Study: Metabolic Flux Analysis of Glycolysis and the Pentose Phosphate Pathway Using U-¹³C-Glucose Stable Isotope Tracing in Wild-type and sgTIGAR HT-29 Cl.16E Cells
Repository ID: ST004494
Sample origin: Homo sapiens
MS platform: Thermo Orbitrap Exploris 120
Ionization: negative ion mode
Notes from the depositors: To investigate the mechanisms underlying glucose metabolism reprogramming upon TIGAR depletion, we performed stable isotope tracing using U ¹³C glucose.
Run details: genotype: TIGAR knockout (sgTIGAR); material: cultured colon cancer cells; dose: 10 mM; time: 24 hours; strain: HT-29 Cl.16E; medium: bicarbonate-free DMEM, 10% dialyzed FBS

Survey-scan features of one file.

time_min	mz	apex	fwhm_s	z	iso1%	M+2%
1.34	126.905	2.0e6	2	-	-	-
1.34	211.883	3.1e5	2	-	-	-
1.35	522.284	2.7e5	46	-	-	-
1.35	168.989	6.2e5	2	-	-	-
1.37	239.103	2.4e5	10	-	-	-
1.37	116.929	5.7e5	4	-	-	-
1.40	243.062	5.1e5	2	1	12	-
1.40	143.991	3.8e5	11	-	-	-
1.40	205.119	4.2e5	9	1	9	-
1.42	168.989	6.5e5	2	-	-	-
1.43	87.045	2.9e5	4	1	4	-
1.44	85.004	3.1e5	4	-	-	-
1.45	597.305	2.8e5	42	1	33	-
1.46	192.067	2.5e5	2	-	-	-
1.47	121.030	9.1e5	5	1	9	-
1.48	112.052	6.7e5	5	-	-	-
1.48	192.067	2.8e5	2	1	12	-
1.48	73.030	2.5e5	7	-	-	-
1.50	83.025	3.0e5	4	-	-	-
1.53	116.929	5.6e5	5	-	-	-
1.53	73.030	2.4e5	3	-	-	-
1.54	305.023	2.5e5	41	-	-	-
1.54	85.004	3.1e5	3	-	-	-
1.55	195.087	7.5e5	4	1	9	-
1.55	234.992	2.9e5	3	1	7	-
1.56	135.066	2.2e5	4	-	-	-
1.56	143.991	4.1e5	7	-	-	-
1.56	209.046	2.2e5	3	1	12	-
1.57	231.943	3.0e5	1	-	-	-
1.58	171.885	4.2e5	1	-	-	-
1.59	134.895	3.7e5	2	-	-	-
1.59	231.944	1.8e6	4	-	-	-
1.59	486.876	1.6e6	4	-	-	-
1.59	168.989	8.4e5	4	-	-	-
1.59	647.061	6.5e5	3	-	-	-
1.59	826.787	5.2e5	4	-	-	-
1.59	901.994	3.6e5	4	-	-	-
1.59	858.734	2.5e5	4	-	-	-
1.59	120.032	2.4e5	19	-	-	-
1.59	518.824	2.3e5	4	-	-	-
1.60	115.921	5.4e5	2	-	-	-
1.60	832.991	3.6e5	4	-	-	-
1.60	917.968	3.3e5	4	1	20	-
1.60	663.035	3.2e5	4	1	19	-
1.60	562.084	2.6e5	4	-	-	-
1.60	152.911	1.8e6	3	-	-	-
1.60	571.854	1.5e6	4	-	-	-
1.60	161.914	1.5e6	2	-	-	-
1.60	225.927	1.4e6	4	-	-	-
1.60	587.828	1.1e6	4	-	-	-
1.60	757.783	8.2e5	4	-	-	-
1.60	197.906	8.1e5	3	-	-	-
1.60	842.760	5.1e5	4	-	-	-
1.60	817.017	4.6e5	4	1	17	-
1.60	247.898	2.7e5	3	-	-	-
1.60	1002.945	2.4e5	3	-	-	-
1.60	986.971	2.4e5	4	-	-	-
1.60	149.913	2.3e5	3	-	-	-
1.60	162.914	2.0e5	2	-	-	-
1.60	213.951	2.0e5	3	-	-	-
1.60	247.892	1.5e6	3	1	6	29
1.60	203.087	6.6e5	3	-	-	-
1.60	417.873	6.3e5	4	-	-	-
1.60	195.906	5.8e5	3	-	-	-
1.60	106.918	5.6e5	3	-	-	-
1.60	688.779	3.8e5	4	-	-	-
1.60	927.738	3.7e5	4	-	-	-
1.60	199.902	3.5e5	3	-	-	-
1.60	136.892	2.5e5	3	-	-	-
1.60	201.071	2.3e5	3	-	-	-
1.61	202.079	1.2e6	3	1	17	-
1.61	502.850	8.5e5	4	-	-	-
1.61	741.809	7.1e5	4	-	-	-
1.61	240.902	5.6e5	3	-	-	-
1.61	732.039	5.5e5	4	1	17	-
1.61	748.013	3.7e5	4	1	15	-
1.61	213.917	3.4e5	4	-	-	-
1.61	656.831	1.1e6	4	-	-	-
1.61	316.921	9.3e5	4	-	-	-
1.61	241.899	5.9e5	4	-	-	-
1.61	773.757	3.4e5	4	-	-	-
1.61	208.119	3.1e5	3	-	-	-
1.61	603.802	3.1e5	4	-	-	-
1.61	943.712	2.2e5	4	-	-	-
1.62	672.805	9.0e5	4	-	-	-
1.62	911.764	2.6e5	3	-	-	-
1.62	334.978	6.0e5	2	1	10	36
1.62	85.004	3.6e5	11	-	-	-
1.62	339.995	2.9e5	2	-	-	-
1.62	73.030	2.8e5	7	-	-	-
1.62	338.991	2.7e5	2	-	-	-
1.62	336.985	2.5e5	2	-	-	-
1.63	101.061	6.9e5	9	-	-	-
1.63	117.056	2.1e5	3	-	-	-
1.64	217.878	2.4e5	2	-	-	-
1.65	85.029	2.1e5	2	-	-	-
1.66	119.947	2.1e5	2	-	-	-
1.66	153.067	5.8e5	5	-	-	-
1.66	158.084	2.7e5	5	-	-	-
1.66	110.981	2.5e5	1	-	-	-
1.67	85.029	3.1e5	2	1	5	-
1.67	242.058	2.5e5	5	-	-	-
1.67	129.019	2.1e5	3	-	-	-
1.67	238.045	5.9e5	5	1	10	-
1.67	155.074	2.4e5	5	-	-	-
1.67	108.007	2.3e5	3	-	-	-
1.67	240.051	2.2e5	5	-	-	-
1.68	116.929	4.5e5	2	-	-	-
1.68	240.087	2.8e5	5	-	-	-
1.68	73.030	2.2e5	5	-	-	-
1.69	110.981	2.6e5	3	-	-	-
1.69	239.083	2.1e5	5	-	-	-
1.69	235.070	4.9e5	5	-	-	-
1.69	243.061	3.3e5	5	-	-	-
1.69	85.029	2.9e5	3	-	-	-
1.69	119.947	2.7e5	2	-	-	-
1.70	157.080	2.6e5	5	-	-	-
1.72	141.017	2.0e6	7	-	-	-
1.72	143.991	3.3e5	6	-	-	-
1.74	168.989	5.5e5	1	-	-	-
1.74	143.991	3.9e5	1	-	-	-
1.75	143.991	4.4e5	1	-	-	-
1.76	116.929	4.2e5	8	-	-	-
1.76	192.061	2.5e5	6	1	11	-
1.77	191.103	2.3e5	6	-	-	-
1.80	143.991	4.8e5	3	-	-	-
1.83	143.991	5.0e5	3	1	2	-
1.85	168.989	5.1e5	2	-	-	-
1.87	163.018	4.8e5	4	1	6	4
1.87	136.007	3.6e5	4	1	5	-
1.88	143.991	4.4e5	1	-	-	-
1.88	112.052	3.4e5	18	-	-	-
1.88	186.114	2.8e5	2	-	-	-
1.91	116.929	3.3e5	2	-	-	-
1.92	186.114	4.8e5	4	1	7	-
1.92	119.947	2.2e5	2	-	-	-
1.94	143.991	5.2e5	4	-	-	-
1.96	168.989	4.2e5	1	-	-	-
1.97	116.929	3.0e5	3	-	-	-
1.98	119.947	2.1e5	2	-	-	-
2.01	267.074	2.4e5	4	1	12	-
2.01	203.023	2.0e5	11	-	-	-
2.02	119.947	2.3e5	3	-	-	-
2.02	85.004	4.1e5	14	-	-	-
2.02	116.929	3.1e5	2	-	-	-
2.04	143.991	6.1e5	8	-	-	-
2.07	116.929	3.0e5	2	-	-	-
2.07	201.026	1.4e6	15	-	-	-
2.10	234.976	4.3e5	20	-	-	-
2.10	305.023	4.3e5	27	-	-	-
2.11	143.991	6.1e5	4	1	3	-
2.11	203.023	2.1e5	6	-	-	-
2.11	116.929	3.0e5	4	-	-	-
2.12	223.020	3.0e5	27	-	-	-
2.12	112.052	3.1e5	4	-	-	-
2.13	387.026	3.1e5	25	-	-	-
2.14	116.929	3.2e5	1	-	-	-
2.14	85.004	3.1e5	1	-	-	-
2.14	203.023	2.0e5	1	-	-	-
2.15	165.075	3.9e5	1	-	-	-
2.16	492.084	2.4e5	2	-	-	-
2.16	157.062	3.3e5	2	-	-	-
2.17	72.009	6.2e5	1	-	-	-
2.17	235.974	4.0e5	58	-	-	-
2.18	148.048	6.5e5	1	-	-	-
2.18	130.051	1.0e6	2	1	6	-
2.18	157.062	3.9e5	2	1	10	-
2.18	164.067	3.4e5	1	-	-	-
2.18	328.078	2.8e5	8	1	14	-
2.18	86.025	2.6e5	3	-	-	-
2.18	144.067	2.4e5	3	-	-	-
2.19	247.078	5.2e5	7	-	-	-
2.19	134.895	2.3e5	9	-	-	-
2.19	391.125	2.1e5	5	1	24	-
2.19	280.013	3.0e5	5	-	-	-
2.19	145.053	2.1e5	2	-	-	-
2.20	433.136	1.3e6	5	1	27	-
2.20	322.061	4.0e5	6	1	14	-
2.20	221.113	3.7e5	3	-	-	-
2.20	303.097	2.2e5	4	-	-	-
2.20	72.009	1.6e6	1	1	5	-
2.20	620.197	1.0e6	4	1	32	8
2.20	306.083	4.0e5	6	1	20	-
2.20	224.028	3.4e5	7	1	16	-
2.20	445.092	2.5e5	5	-	-	-
2.20	598.202	2.3e5	4	1	53	-
2.20	705.174	2.0e5	4	1	49	-
2.21	515.139	7.9e5	5	1	27	-
2.21	116.929	5.7e5	6	-	-	-
2.21	233.078	5.7e5	3	1	13	-
2.21	112.052	3.7e5	5	-	-	-
2.21	411.141	3.5e5	4	1	42	-
2.21	165.069	3.4e5	4	-	-	-
2.21	103.040	3.1e5	4	-	-	-
2.21	145.053	2.9e5	2	-	-	-
2.21	146.056	2.5e5	3	-	-	-
2.21	446.089	2.3e5	5	-	-	-
2.21	367.106	7.4e5	4	1	24	8
2.21	239.098	5.1e5	3	-	-	-
2.21	702.200	5.0e5	5	-	-	-
